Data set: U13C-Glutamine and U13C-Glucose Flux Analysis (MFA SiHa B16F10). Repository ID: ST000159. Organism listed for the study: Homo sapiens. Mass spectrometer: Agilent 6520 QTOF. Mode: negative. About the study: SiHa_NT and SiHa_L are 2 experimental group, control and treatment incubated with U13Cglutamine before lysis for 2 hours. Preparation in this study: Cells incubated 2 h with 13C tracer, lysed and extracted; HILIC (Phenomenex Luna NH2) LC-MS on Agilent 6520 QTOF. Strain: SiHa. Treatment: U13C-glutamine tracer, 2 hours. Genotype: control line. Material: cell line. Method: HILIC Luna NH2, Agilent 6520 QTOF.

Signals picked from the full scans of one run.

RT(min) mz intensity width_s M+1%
1.15 209.068 1.1e3 42 -
1.15 818.603 9.8e2 29 -
1.15 274.053 9.8e2 28 -
1.17 253.018 1.7e3 85 -
1.24 465.155 1.7e3 67 -
1.24 234.922 1.0e3 53 -
1.30 156.949 1.9e3 11 -
1.32 258.920 2.2e3 57 -
1.32 272.100 1.1e3 13 -
1.34 270.880 1.6e3 15 -
1.34 958.973 1.0e3 49 -
1.35 982.997 2.6e3 74 -
1.35 249.029 2.4e3 15 -
1.39 329.093 2.6e3 4 26
1.39 373.082 2.0e3 3 -
1.39 190.014 1.5e3 6 -
1.39 238.049 1.3e3 3 -
1.40 225.080 9.3e2 16 -
1.42 210.925 2.9e3 75 -
1.44 270.882 1.5e3 14 -
1.47 272.103 1.0e3 30 -
1.49 254.960 1.0e3 10 -
1.52 212.077 9.5e2 68 -
1.54 261.057 1.2e3 56 -
1.55 192.902 1.2e3 72 -
1.57 289.059 2.5e3 77 -
1.57 138.019 1.0e3 5 -
1.59 209.066 9.4e2 20 -
1.60 325.030 1.9e3 81 -
1.60 393.289 9.8e2 30 -
1.62 406.158 1.8e3 27 -
1.64 286.101 9.9e2 63 -
1.70 270.881 1.3e3 19 -
1.72 435.085 1.0e3 12 -
1.74 249.030 2.5e3 9 -
1.74 254.906 1.2e3 29 -
1.74 435.081 1.1e3 24 -
1.74 352.856 9.9e2 45 -
1.75 235.180 1.3e3 36 -
1.77 635.208 1.2e3 72 57
